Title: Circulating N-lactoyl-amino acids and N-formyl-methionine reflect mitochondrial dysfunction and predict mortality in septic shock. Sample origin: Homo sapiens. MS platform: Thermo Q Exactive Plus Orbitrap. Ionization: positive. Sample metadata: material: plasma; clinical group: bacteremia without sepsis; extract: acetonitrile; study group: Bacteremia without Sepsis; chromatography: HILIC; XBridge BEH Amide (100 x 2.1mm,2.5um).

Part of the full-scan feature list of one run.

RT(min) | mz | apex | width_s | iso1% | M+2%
1.41 | 139.074 | 4.1e6 | 5 | - | -
1.41 | 137.095 | 2.2e6 | 5 | - | -
1.41 | 98.047 | 2.2e6 | 5 | - | -
1.45 | 96.044 | 3.2e6 | 3 | - | -
1.47 | 346.122 | 1.2e8 | 5 | 18 | 4
1.47 | 198.058 | 2.3e7 | 5 | 9 | 4
1.47 | 328.111 | 4.0e6 | 3 | - | -
1.47 | 359.185 | 2.7e6 | 5 | 22 | -
1.47 | 581.239 | 2.6e6 | 3 | 42 | -
1.47 | 151.099 | 2.1e6 | 8 | 10 | -
1.47 | 249.054 | 2.0e6 | 3 | - | -
1.47 | 108.044 | 1.9e6 | 5 | - | -
1.47 | 295.086 | 1.7e6 | 3 | - | -
1.48 | 818.605 | 3.9e6 | 6 | 51 | -
1.48 | 478.262 | 2.6e6 | 6 | 27 | -
1.48 | 790.574 | 1.8e6 | 6 | 53 | -
1.50 | 794.605 | 2.9e7 | 6 | 49 | 20
1.50 | 810.599 | 2.1e7 | 7 | 49 | 25
1.50 | 808.584 | 2.0e7 | 6 | 46 | -
1.50 | 766.574 | 1.5e7 | 6 | 45 | -
1.50 | 806.568 | 1.5e7 | 6 | 45 | -
1.50 | 768.589 | 1.3e7 | 7 | 49 | 26
1.50 | 792.589 | 1.0e7 | 6 | 49 | -
1.50 | 378.111 | 9.9e6 | 8 | 20 | 4
1.50 | 834.599 | 4.2e6 | 5 | 51 | -
1.50 | 820.620 | 3.8e6 | 7 | 54 | -
1.50 | 822.635 | 2.7e6 | 7 | 55 | 24
1.50 | 832.584 | 2.4e6 | 6 | 58 | -
1.50 | 836.614 | 2.2e6 | 6 | 58 | -
1.50 | 87.398 | 1.9e6 | 3 | - | -
1.50 | 88.288 | 1.5e6 | 5 | - | -
1.52 | 782.569 | 5.0e7 | 7 | 49 | -
1.52 | 780.553 | 5.6e6 | 7 | 54 | -
1.52 | 87.510 | 1.5e6 | 3 | - | -
1.54 | 784.584 | 7.7e7 | 8 | 46 | -
1.54 | 742.574 | 3.9e6 | 8 | 44 | -
1.54 | 152.071 | 3.4e6 | 8 | 9 | -
1.56 | 296.070 | 2.1e8 | 6 | 13 | 4
1.56 | 758.569 | 1.8e8 | 8 | 46 | -
1.56 | 786.600 | 7.6e7 | 9 | 46 | 16
1.56 | 84.284 | 1.1e7 | 5 | - | -
1.56 | 756.553 | 8.7e6 | 7 | 45 | -
1.56 | 84.395 | 4.8e6 | 5 | 12 | -
1.56 | 87.398 | 3.9e6 | 6 | - | -
1.56 | 744.589 | 3.1e6 | 8 | 45 | -
1.56 | 772.584 | 2.8e6 | 8 | 47 | -
1.56 | 137.071 | 2.2e6 | 36 | - | -
1.56 | 716.558 | 1.6e6 | 7 | 36 | -
1.58 | 760.583 | 8.3e7 | 7 | 41 | 10
1.58 | 732.553 | 1.9e7 | 7 | 42 | -
1.58 | 84.507 | 3.7e6 | 6 | - | -
1.58 | 431.315 | 2.9e6 | 6 | 26 | -
1.58 | 746.604 | 2.9e6 | 8 | 44 | 14
1.58 | 744.553 | 2.5e6 | 8 | 47 | -
1.58 | 718.573 | 2.3e6 | 7 | 46 | 28
1.58 | 730.538 | 2.3e6 | 6 | 42 | -
1.58 | 746.567 | 1.9e6 | 7 | 39 | 15
1.58 | 84.619 | 1.6e6 | 6 | 8 | -
1.60 | 195.088 | 1.1e7 | 6 | 7 | -
1.60 | 734.567 | 7.4e6 | 7 | 41 | 9
1.60 | 184.073 | 2.9e6 | 14 | 5 | -
1.60 | 706.537 | 2.5e6 | 6 | 33 | 9
1.62 | 291.145 | 1.5e8 | 6 | 14 | 1
1.62 | 703.574 | 1.2e7 | 6 | 41 | 12
1.62 | 403.360 | 1.1e7 | 6 | 21 | 4
1.62 | 362.116 | 1.1e7 | 6 | 19 | 5
1.62 | 701.558 | 9.0e6 | 6 | 41 | -
1.62 | 207.149 | 7.8e6 | 7 | 16 | -
1.62 | 266.165 | 7.6e6 | 6 | 20 | -
1.62 | 426.357 | 7.5e6 | 5 | 27 | -
1.62 | 472.217 | 4.7e6 | 6 | 23 | -
1.62 | 361.200 | 3.3e6 | 12 | 22 | -
1.62 | 675.543 | 3.3e6 | 5 | 39 | 9
1.62 | 400.342 | 2.9e6 | 6 | 32 | -
1.62 | 300.101 | 2.6e6 | 5 | 14 | -
1.62 | 424.342 | 2.5e6 | 3 | 21 | -
1.62 | 398.326 | 2.1e6 | 5 | 29 | -
1.62 | 114.091 | 1.9e6 | 9 | 8 | -
1.62 | 729.589 | 1.5e6 | 5 | 41 | 30
1.64 | 214.089 | 3.8e7 | 7 | 10 | 4
1.64 | 464.282 | 2.1e7 | 6 | 29 | 3
1.64 | 517.330 | 2.0e7 | 6 | 27 | -
1.64 | 325.171 | 2.0e7 | 6 | 21 | 2
1.64 | 381.367 | 1.3e7 | 6 | 23 | -
1.64 | 151.099 | 1.1e7 | 7 | 8 | -
1.64 | 500.303 | 9.0e6 | 6 | 29 | 3
1.64 | 482.293 | 8.5e6 | 6 | 30 | 3
1.64 | 811.667 | 2.1e6 | 6 | 53 | -
1.64 | 316.111 | 1.8e6 | 7 | 14 | -
1.66 | 299.139 | 4.6e6 | 6 | 18 | -
1.66 | 370.295 | 2.1e6 | 6 | 24 | -
1.68 | 524.371 | 1.3e7 | 7 | 28 | 6
1.68 | 583.254 | 3.5e6 | 7 | 37 | -
1.70 | 520.339 | 5.3e7 | 6 | 29 | -
1.70 | 522.355 | 5.3e7 | 5 | 29 | -
1.70 | 544.339 | 5.2e6 | 6 | 29 | -
1.70 | 508.376 | 1.7e6 | 6 | 23 | -
1.70 | 344.279 | 1.6e6 | 5 | 27 | -
1.72 | 496.339 | 6.7e7 | 6 | 27 | 5
1.72 | 494.324 | 5.8e6 | 6 | 28 | -
